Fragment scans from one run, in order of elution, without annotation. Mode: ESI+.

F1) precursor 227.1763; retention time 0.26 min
65.0857[2],83.0857[2],95.0846[3],99.8967[2],100.1115[63],109.9531[2],
117.1390[4],125.8772[2],125.8869[2],135.8286[2],151.1297[2],152.0220[2],
199.0751[5],209.1640[47],215.0072[2],227.1746[100]

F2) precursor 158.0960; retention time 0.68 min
97.0070[3],102.0907[1],106.9914[3],125.0020[17],130.0076[1],148.0180[1],
158.0959[100]

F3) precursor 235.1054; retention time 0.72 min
105.0334[1],111.0530[16],113.9625[5],131.9737[7],151.0383[50],161.1317[1],
175.0739[2],175.1107[2],175.1469[1],179.1051[2],189.0896[2],189.1267[2],
193.0846[2],193.1207[2],203.0702[1],207.1005[2],211.9000[2],211.9300[2],
217.0115[2],217.0846[3],217.1212[2],217.1581[2],235.1047[100]

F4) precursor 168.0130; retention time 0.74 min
130.9812[15],144.9968[100],153.9968[2],168.0131[6]

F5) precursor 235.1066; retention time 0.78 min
107.0854[1],111.0530[17],113.9626[2],131.9736[4],151.0383[52],175.0746[1],
175.1111[3],179.1068[1],189.0908[2],189.1275[2],193.0848[1],217.0852[3],
217.1214[4],217.1587[1],235.1061[100]

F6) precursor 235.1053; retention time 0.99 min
111.0530[20],131.9734[1],147.1163[1],151.0383[46],161.0958[2],163.0271[3],
163.0749[1],175.0748[1],175.1115[2],175.1475[1],181.0380[2],189.0424[1],
189.1267[2],207.0280[1],207.0529[16],207.1013[1],217.0489[1],217.0849[2],
217.1223[2],217.1585[2],225.0646[2],235.1059[100]

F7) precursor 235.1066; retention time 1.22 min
86.0960[1],111.0530[18],131.9734[1],151.0383[47],161.0951[1],175.0738[2],
175.1100[2],189.0893[2],193.1211[1],207.0653[1],217.0839[2],217.1206[2],
217.1573[1],235.1060[100]

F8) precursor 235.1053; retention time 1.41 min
111.0531[17],133.1007[1],137.0595[1],147.1159[1],151.0384[48],175.0751[2],
175.1111[1],189.0900[2],189.1266[2],217.0119[3],217.0492[1],217.0853[2],
217.1213[3],217.1580[2],235.1060[100]

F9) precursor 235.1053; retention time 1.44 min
111.0530[17],135.0800[2],147.1162[1],151.0384[51],161.0586[1],161.0948[1],
175.0740[2],175.1464[1],177.1237[1],179.0320[1],179.0694[1],189.0895[2],
189.1257[2],193.0849[1],217.0127[3],217.0848[2],217.1204[3],217.1582[2],
235.1061[100]

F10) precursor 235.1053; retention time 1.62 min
111.0531[17],137.0223[1],137.0598[1],137.0949[1],151.0384[49],159.1164[1],
165.0542[1],175.0755[1],175.1116[1],175.1485[1],177.0902[2],189.0533[2],
189.0898[2],189.1267[1],193.0866[1],203.0700[1],207.0293[1],207.0650[2],
207.1011[1],217.0134[2],217.0860[1],217.1204[3],217.1575[1],235.1062[100]

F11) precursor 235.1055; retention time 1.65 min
111.0531[18],137.0229[1],151.0384[47],161.0956[1],175.0751[1],179.1063[1],
189.0911[3],189.1279[1],193.1216[2],207.0300[1],207.0651[3],217.0135[1],
217.0857[3],217.1209[3],217.1581[1],235.1062[100]

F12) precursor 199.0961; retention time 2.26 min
71.0488[3],81.0329[3],93.0690[3],95.0486[6],99.0434[92],105.0328[9],
107.0844[4],109.0636[3],111.0429[5],121.0277[3],121.0639[6],125.0581[2],
135.0799[28],139.0383[6],139.0747[29],153.0543[5],153.0901[8],163.0746[50],
167.0325[3],171.0429[3],171.0629[2],171.0789[4],181.0487[8],181.0851[51],
185.0431[2],193.0635[3],199.0938[100]

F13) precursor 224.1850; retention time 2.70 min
67.9704[16],88.0628[16],155.9732[21],161.0817[17],164.0686[42],165.0521[28],
165.0895[34],192.1000[52],196.0949[19],200.9684[47],206.0799[41],206.1161[100]

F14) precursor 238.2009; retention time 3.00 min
99.1044[20],138.1267[45],191.2373[22],192.0993[21],196.1317[100],206.0804[35],
208.1243[17],213.9999[29],220.0948[70],220.1330[40],220.1685[88]

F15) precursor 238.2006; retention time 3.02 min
51.0501[14],66.0743[16],68.8786[15],132.1447[14],133.9707[16],138.0142[15],
138.1266[50],150.0902[17],159.9990[16],161.0686[17],165.0894[20],192.1008[28],
192.1370[19],196.1329[100],206.1176[20],220.0939[67],220.1313[41],220.1687[56],
228.8292[16]

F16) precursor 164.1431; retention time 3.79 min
136.0464[1],140.0616[3],140.9807[1],164.1428[100]

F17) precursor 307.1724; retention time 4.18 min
185.1361[100],186.1394[8],307.1726[72]

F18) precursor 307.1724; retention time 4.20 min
185.1360[100],186.1394[7],307.1725[83]

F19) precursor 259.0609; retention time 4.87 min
69.0302[3],69.0341[17],111.0432[7],145.0647[3],149.0228[14],173.0226[12],
173.0593[3],185.0589[10],187.0748[28],189.0543[3],191.0332[59],197.0593[34],
199.0380[5],199.0750[5],199.1109[4],203.0699[3],213.0540[43],213.0904[9],
215.0696[100],217.0486[3],217.0851[4],231.0273[3],231.0644[15],231.1009[5],
241.0484[11],241.0849[9],241.1210[5],241.1567[3]

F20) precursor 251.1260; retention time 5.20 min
123.1163[2],191.1036[100],205.1216[2],223.0755[2],233.1163[3],233.1526[3],
251.1250[54]

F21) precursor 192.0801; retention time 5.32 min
151.0534[1],160.0751[2],168.9766[1],169.0641[38],192.0800[100]

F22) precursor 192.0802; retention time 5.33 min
160.0750[3],169.0642[33],192.0799[100]

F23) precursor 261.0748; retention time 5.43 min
69.0331[8],95.0487[3],113.0593[12],145.0644[2],149.0229[97],167.0332[2],
173.0593[5],175.0387[5],187.0749[6],197.0598[3],199.0749[2],201.0541[10],
201.0904[3],203.0332[16],215.0696[26],215.1066[4],219.0647[2],219.1010[3],
229.0490[2],229.0853[2],233.0595[2],233.0761[3],233.1158[2],243.0652[8],
243.1005[5],243.1367[4],261.0721[100]

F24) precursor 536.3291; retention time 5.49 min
52.9772[1],60.9606[1],62.0886[1],68.9023[1],86.0965[1],90.0995[1],
209.0176[1],214.1942[1],231.0237[1],231.8181[1],326.2866[1],349.2081[23],
363.2236[14],446.4206[1],493.8970[1],536.3286[100]

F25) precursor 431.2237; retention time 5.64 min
56.0852[5],62.9704[6],67.0643[6],141.1149[5],193.0469[10],200.1081[6],
387.1773[6],398.0677[6],431.2182[100]

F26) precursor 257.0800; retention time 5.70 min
192.0358[2],214.0397[4],216.0729[4],219.0279[36],220.0313[100],238.0405[3],
240.0725[3],242.0363[2]

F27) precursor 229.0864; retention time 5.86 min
173.0228[12],191.0333[100],229.0851[19]

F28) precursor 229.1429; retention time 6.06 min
109.1011[3],129.0547[3],133.0287[3],145.0649[2],155.0858[2],159.0440[2],
159.0807[3],169.1002[2],173.0588[4],173.0959[3],173.1190[2],173.1320[1],
183.0798[15],183.1167[3],185.0956[2],187.0383[11],187.0749[6],187.1118[3],
191.0334[10],197.0591[2],201.0541[7],201.0901[11],201.1255[4],205.0497[3],
211.0746[43],211.1094[4],214.0616[2],229.1396[100]

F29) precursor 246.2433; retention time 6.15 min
106.0860[1],228.2321[1],246.2415[100]

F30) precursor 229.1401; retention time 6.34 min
133.0275[1],159.0796[1],173.0590[1],173.0946[1],183.0431[1],183.0801[2],
185.0579[1],187.0379[2],187.0750[2],187.1106[2],191.0333[2],201.0542[2],
201.0902[3],201.1267[1],211.0748[4],211.1107[2],229.1402[100]

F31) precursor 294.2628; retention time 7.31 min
59.0382[49],62.9028[49],95.1099[46],113.9996[54],123.9472[52],179.9318[49],
182.8410[52],192.1383[56],194.1176[100],276.1610[64],276.1954[52]

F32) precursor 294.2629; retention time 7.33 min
77.0650[50],96.9714[43],114.0172[37],123.0803[51],144.8970[43],158.9950[41],
182.0054[69],192.1378[55],194.1166[75],199.9677[40],225.1420[49],248.1085[41],
270.0446[68],276.1623[100],276.1995[78],292.0294[47]

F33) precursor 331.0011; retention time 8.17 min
98.9836[100],100.9874[3],116.9943[11],174.9916[9],176.9883[16],285.1833[3],
301.1768[5],313.1772[3]

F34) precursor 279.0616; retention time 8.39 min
81.0691[1],95.0844[1],109.0997[1],121.0998[1],123.1163[1],135.1153[1],
137.0943[1],149.0945[1],163.1101[1],165.1252[1],177.0893[1],193.0488[1],
219.1010[1],219.1369[1],222.9991[21],241.0096[10],247.1319[1],251.0694[1],
251.1050[1],255.0217[1],261.1480[1],261.1840[1],261.2195[1],279.0620[100]

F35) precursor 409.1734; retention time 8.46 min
68.9506[1],95.0851[1],97.0644[1],123.0408[2],123.0795[1],137.0574[2],
153.0900[2],177.0882[1],181.0821[2],193.0832[1],195.0617[1],195.0972[2],
197.0783[1],197.9808[1],223.0933[1],225.1472[2],237.1090[3],237.1448[1],
251.1245[3],293.1699[1],321.1994[1],335.1826[2],347.2528[2],349.1961[3],
349.2342[1],372.3489[1],377.1898[1],409.1722[100]

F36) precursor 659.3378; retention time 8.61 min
53.9088[5],56.9471[5],58.0355[4],59.0478[7],70.1009[5],76.9564[6],
101.1142[5],145.9034[7],169.1418[5],227.2650[5],244.8399[6],267.1174[6],
297.1411[5],307.1499[24],348.0358[6],370.0449[6],375.1756[17],398.1134[7],
487.2669[7],519.2366[6],601.3073[6],602.8786[7],659.3366[100]

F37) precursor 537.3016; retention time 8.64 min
109.1006[5],123.0414[9],135.0783[6],187.1124[7],193.0830[8],209.0779[7],
223.0933[8],235.0949[5],235.1294[7],237.1077[9],251.1257[10],261.1443[5],
263.1252[5],265.1415[7],267.1197[6],275.1633[11],277.1414[9],291.1551[8],
295.1515[5],309.1664[7],321.1668[5],329.8807[5],335.1817[5],335.2157[5],
349.1982[8],504.1324[5],519.2939[20],537.3082[100]

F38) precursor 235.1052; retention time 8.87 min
111.0532[23],151.0386[59],152.0418[3],235.1055[100]

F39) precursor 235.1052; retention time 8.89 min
111.0532[19],151.0385[49],152.0418[2],235.1053[100]

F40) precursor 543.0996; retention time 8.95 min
51.0355[8],54.0632[6],61.9073[8],123.0419[13],123.0797[8],124.0342[9],
135.9259[9],146.9812[27],148.0015[9],149.9894[8],228.1355[7],251.7980[10],
272.7699[8],291.1579[8],324.7184[7],327.2269[7],338.2766[23],509.7621[8],
543.0974[100]

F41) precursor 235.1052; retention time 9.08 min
111.0531[16],151.0384[45],175.1477[1],217.1578[2],235.1053[100]

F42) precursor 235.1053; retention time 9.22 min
111.0531[16],151.0384[48],175.1476[2],179.0846[1],189.1632[1],199.1470[1],
217.1582[3],217.1945[1],235.1055[100]

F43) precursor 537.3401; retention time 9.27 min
71.9648[34],81.0696[34],90.8868[33],103.9110[34],107.0844[56],123.0414[85],
139.0372[36],163.1108[39],181.0834[38],191.9694[33],195.1001[41],223.9044[33],
246.1941[40],249.8624[39],253.1044[48],279.1563[39],293.1706[100],302.8083[39],
335.1866[41],338.3753[41],486.7946[37]

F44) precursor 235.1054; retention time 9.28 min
111.0530[17],151.0384[48],175.1111[1],175.1476[2],189.1630[1],199.1467[1],
217.1580[3],217.1944[2],235.1054[100]

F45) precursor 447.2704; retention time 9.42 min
56.9172[1],67.0301[1],109.1004[2],131.0764[2],131.0848[1],143.0703[1],
150.9540[1],163.0732[2],165.0881[1],185.1308[2],194.8241[1],211.1091[1],
219.1342[2],231.1369[1],235.1263[3],247.1649[2],257.0363[1],259.1678[2],
261.1437[3],275.1592[3],277.1778[2],291.1535[2],317.2067[2],349.1592[1],
387.2485[4],389.2652[2],429.4418[1],447.2662[100]

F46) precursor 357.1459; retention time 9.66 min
91.0568[3],105.0324[1],109.0999[1],123.1160[1],269.1710[8],285.0085[1],
287.0043[1],288.9839[1],305.0153[1],325.2102[2],339.1931[1],339.2293[1],
339.2663[1],357.1458[100]

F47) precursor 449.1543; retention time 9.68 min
95.0853[7],109.1008[4],137.1325[6],153.0899[4],174.9603[4],217.8369[4],
243.0449[6],271.0775[4],279.1571[4],343.6797[3],383.0985[5],387.3261[4],
403.1213[20],407.1078[6],408.1247[14],421.1321[97],426.1374[95],444.1483[100],
449.1494[16]

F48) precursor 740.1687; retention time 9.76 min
111.0411[44],125.0567[11],139.0725[24],141.0517[34],155.0673[50],169.0831[20],
172.0701[10],183.0986[27],185.0777[32],199.0935[37],202.0804[15],213.1093[17],
216.0959[22],227.1246[29],229.1038[15],243.1195[22],257.1350[44],271.1506[100],
273.1301[18],287.1455[35],301.1610[25],317.1555[10],429.0122[14],446.0147[10],
473.0379[15],501.0685[32],517.0630[18],589.1196[21]

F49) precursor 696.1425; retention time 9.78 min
97.0253[10],111.0411[95],125.0566[22],139.0722[16],141.0516[54],155.0673[76],
169.0829[19],172.0700[28],183.0985[74],185.0778[61],199.0933[56],202.0804[35],
213.1091[30],227.1247[69],229.1039[20],243.1193[64],257.1349[100],273.1296[57],
429.0110[32],431.9973[10],446.0142[28],457.0423[50],473.0373[53],476.0244[29],
501.0684[9],517.0638[13],545.0948[80],561.0899[29]

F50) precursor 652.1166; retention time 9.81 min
76.0008[5],111.0410[37],139.0728[10],141.0515[17],155.0679[8],158.0549[5],
169.0835[16],183.0981[12],184.0737[8],185.0774[12],213.1091[20],229.1047[12],
384.9865[8],402.9966[5],413.0142[12],429.0107[52],431.0289[7],431.9990[14],
446.0153[18],473.0340[14],476.0251[5],490.0409[22],501.0689[100],517.0640[62],
520.0487[6],545.1022[5],561.0880[7],591.1005[5]

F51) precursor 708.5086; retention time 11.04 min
54.9506[52],57.0255[49],57.0277[45],101.0728[52],164.9605[62],216.8961[50],
358.9187[51],437.0834[59],447.7657[54],474.0282[60],495.2600[94],537.7993[55],
551.3214[100]

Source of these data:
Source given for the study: environmental samples
Acquired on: LTQ Orbitrap Elite
Sample: material: sea spray aerosol on filter
Data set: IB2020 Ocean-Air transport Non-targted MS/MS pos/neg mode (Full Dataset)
